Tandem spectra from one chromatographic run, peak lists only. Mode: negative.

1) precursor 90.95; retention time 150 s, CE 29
71.88 Th / 2
76.99 Th / 2
88.89 Th / 6
90.81 Th / 999

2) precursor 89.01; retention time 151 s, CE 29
70.90 Th / 7
88.85 Th / 999

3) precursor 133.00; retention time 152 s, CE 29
86.91 Th / 5
88.96 Th / 11
113.95 Th / 6
114.87 Th / 60
132.95 Th / 999

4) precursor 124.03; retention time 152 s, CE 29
60.79 Th / 38
61.74 Th / 999
79.53 Th / 654
92.03 Th / 85
104.00 Th / 94
104.78 Th / 255
106.02 Th / 44
123.83 Th / 303

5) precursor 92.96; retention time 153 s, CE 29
71.98 Th / 1
73.88 Th / 4
92.78 Th / 999

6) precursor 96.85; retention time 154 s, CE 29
52.62 Th / 36
96.66 Th / 999

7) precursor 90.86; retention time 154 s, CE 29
60.92 Th / 1
90.76 Th / 999

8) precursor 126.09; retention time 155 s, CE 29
124.92 Th / 210
125.94 Th / 999

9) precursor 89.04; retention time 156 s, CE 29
74.82 Th / 12
88.84 Th / 999

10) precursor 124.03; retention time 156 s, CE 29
60.78 Th / 43
61.70 Th / 999
78.71 Th / 83
79.69 Th / 694
90.66 Th / 34
91.86 Th / 50
92.81 Th / 35
103.75 Th / 73
104.74 Th / 239
123.98 Th / 764

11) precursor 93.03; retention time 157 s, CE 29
72.90 Th / 5
75.04 Th / 1
76.91 Th / 1
92.76 Th / 999

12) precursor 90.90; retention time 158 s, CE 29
72.02 Th / 2
90.73 Th / 999

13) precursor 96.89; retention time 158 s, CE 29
52.81 Th / 46
96.77 Th / 999

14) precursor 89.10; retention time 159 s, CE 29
74.79 Th / 10
88.75 Th / 999

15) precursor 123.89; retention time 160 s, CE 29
61.68 Th / 999
78.73 Th / 110
79.61 Th / 695
91.76 Th / 45
103.83 Th / 88
104.86 Th / 231
123.95 Th / 569

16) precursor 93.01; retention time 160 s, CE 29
61.96 Th / 1
92.79 Th / 999

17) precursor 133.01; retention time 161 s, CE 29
86.92 Th / 6
88.79 Th / 18
100.91 Th / 8
114.75 Th / 66
132.83 Th / 999

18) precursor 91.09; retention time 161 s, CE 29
60.95 Th / 1
70.90 Th / 2
89.00 Th / 5
90.74 Th / 999

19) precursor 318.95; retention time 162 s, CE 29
122.79 Th / 51
137.89 Th / 999
138.94 Th / 40
181.85 Th / 541
183.14 Th / 110
184.05 Th / 851
257.08 Th / 90
257.89 Th / 35
275.03 Th / 150
300.96 Th / 178

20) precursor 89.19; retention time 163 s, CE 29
87.72 Th / 63
88.65 Th / 999

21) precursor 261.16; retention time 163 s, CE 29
124.93 Th / 389
125.97 Th / 32
168.95 Th / 102
187.02 Th / 999
187.97 Th / 60

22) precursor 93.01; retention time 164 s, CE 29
91.92 Th / 46
92.81 Th / 999

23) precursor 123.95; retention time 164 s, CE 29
59.72 Th / 33
61.63 Th / 999
79.52 Th / 620
90.72 Th / 49
91.82 Th / 66
92.76 Th / 40
103.93 Th / 81
104.76 Th / 230
123.79 Th / 450

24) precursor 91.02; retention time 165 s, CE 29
76.95 Th / 1
88.88 Th / 7
90.78 Th / 999

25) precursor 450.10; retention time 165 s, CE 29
190.95 Th / 46
316.19 Th / 33
332.11 Th / 757
333.13 Th / 103
360.11 Th / 241
361.01 Th / 38
372.04 Th / 57
432.20 Th / 999
433.28 Th / 243

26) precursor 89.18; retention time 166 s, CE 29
70.90 Th / 999
75.93 Th / 527

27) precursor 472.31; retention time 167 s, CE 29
228.16 Th / 31
326.12 Th / 96
454.30 Th / 999
455.34 Th / 53

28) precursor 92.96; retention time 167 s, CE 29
61.96 Th / 2
92.72 Th / 999

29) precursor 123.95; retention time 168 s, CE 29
61.64 Th / 999
79.52 Th / 808
91.91 Th / 42
104.06 Th / 74
104.92 Th / 203
105.92 Th / 70
123.75 Th / 500

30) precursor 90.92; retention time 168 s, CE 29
58.91 Th / 1
90.66 Th / 999

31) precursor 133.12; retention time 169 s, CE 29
88.07 Th / 5
88.92 Th / 11
114.88 Th / 87
132.90 Th / 999

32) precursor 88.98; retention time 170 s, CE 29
74.89 Th / 5
88.70 Th / 999

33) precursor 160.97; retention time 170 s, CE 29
72.72 Th / 170
88.64 Th / 119
96.80 Th / 130
100.89 Th / 197
112.95 Th / 194
116.64 Th / 999
130.85 Th / 468
132.75 Th / 349
142.76 Th / 155
160.94 Th / 218

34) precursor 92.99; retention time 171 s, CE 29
73.90 Th / 4
92.73 Th / 999

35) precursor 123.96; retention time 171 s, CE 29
59.85 Th / 33
61.79 Th / 999
79.63 Th / 817
91.80 Th / 46
103.95 Th / 120
104.93 Th / 231
123.91 Th / 616

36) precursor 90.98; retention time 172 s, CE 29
89.83 Th / 113
90.77 Th / 999

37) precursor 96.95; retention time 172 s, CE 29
52.70 Th / 46
61.98 Th / 2
96.76 Th / 999

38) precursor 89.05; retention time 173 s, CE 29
74.82 Th / 10
75.89 Th / 1
88.81 Th / 999

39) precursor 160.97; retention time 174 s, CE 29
72.76 Th / 216
88.84 Th / 199
96.73 Th / 150
100.91 Th / 285
112.82 Th / 206
116.91 Th / 999
130.94 Th / 651
132.77 Th / 403
142.86 Th / 212
160.95 Th / 285

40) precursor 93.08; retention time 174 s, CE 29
62.01 Th / 1
64.93 Th / 1
73.89 Th / 2
92.75 Th / 999

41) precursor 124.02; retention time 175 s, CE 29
59.84 Th / 95
61.77 Th / 999
78.60 Th / 35
79.55 Th / 779
91.91 Th / 95
92.84 Th / 87
96.80 Th / 64
103.95 Th / 147
104.93 Th / 340
123.86 Th / 790

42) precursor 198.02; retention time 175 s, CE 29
180.86 Th / 999

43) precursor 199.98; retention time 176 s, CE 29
181.91 Th / 310
182.89 Th / 999

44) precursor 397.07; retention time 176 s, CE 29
197.95 Th / 999

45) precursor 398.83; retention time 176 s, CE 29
197.91 Th / 999
198.90 Th / 670
199.97 Th / 313

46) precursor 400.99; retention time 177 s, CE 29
198.01 Th / 427
199.05 Th / 419
199.96 Th / 999
200.89 Th / 364
269.09 Th / 88

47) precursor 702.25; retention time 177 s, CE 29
487.29 Th / 303
519.33 Th / 449
520.37 Th / 64
626.35 Th / 754
627.39 Th / 186
658.39 Th / 61
670.32 Th / 999
671.32 Th / 263
684.31 Th / 353
685.43 Th / 97

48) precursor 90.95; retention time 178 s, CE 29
70.92 Th / 1
73.01 Th / 1
90.70 Th / 999

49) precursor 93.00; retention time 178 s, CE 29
60.94 Th / 3
73.93 Th / 4
92.77 Th / 999

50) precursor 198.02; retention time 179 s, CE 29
180.85 Th / 999
181.93 Th / 88

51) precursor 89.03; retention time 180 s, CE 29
87.79 Th / 134
88.79 Th / 999

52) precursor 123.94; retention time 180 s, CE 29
61.61 Th / 999
79.53 Th / 868
91.83 Th / 75
103.79 Th / 132
104.86 Th / 242
105.80 Th / 118
123.86 Th / 519

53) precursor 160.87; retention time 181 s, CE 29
84.68 Th / 143
88.79 Th / 231
96.79 Th / 239
100.73 Th / 360
112.76 Th / 286
116.74 Th / 999
130.80 Th / 707
132.94 Th / 414
142.92 Th / 162
160.98 Th / 291

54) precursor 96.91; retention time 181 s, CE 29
52.72 Th / 32
96.64 Th / 999

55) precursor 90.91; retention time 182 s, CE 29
59.91 Th / 1
70.10 Th / 1
90.85 Th / 999

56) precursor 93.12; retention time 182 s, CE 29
59.91 Th / 1
92.85 Th / 999

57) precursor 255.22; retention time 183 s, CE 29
211.80 Th / 308
212.95 Th / 43
237.23 Th / 58
238.14 Th / 37
240.02 Th / 999
241.01 Th / 133
255.17 Th / 517

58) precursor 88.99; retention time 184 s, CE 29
87.78 Th / 146
88.77 Th / 999

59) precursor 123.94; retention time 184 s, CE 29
61.62 Th / 999
79.63 Th / 707
90.88 Th / 30
91.76 Th / 44
92.92 Th / 44
103.77 Th / 151
104.73 Th / 466
105.80 Th / 46
123.93 Th / 590

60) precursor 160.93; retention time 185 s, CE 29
72.69 Th / 139
88.81 Th / 159
96.88 Th / 153
100.84 Th / 187
112.79 Th / 224
116.87 Th / 999
130.77 Th / 515
132.94 Th / 267
142.90 Th / 177
160.94 Th / 185

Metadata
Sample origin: Nicotiana tabacum
Preparation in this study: Lyophilized leaf (6 mg) extracted in methanol with recovery standards on a MicroLab STAR system; split for LC and GC. LC-MS on Thermo LTQ in positive and negative ion modes.
Strain: White Burley
Material: leaf
Method: LC-MS negative ion mode, Thermo LTQ
Title: M-CMV infected Nicotiana tabacum
Repository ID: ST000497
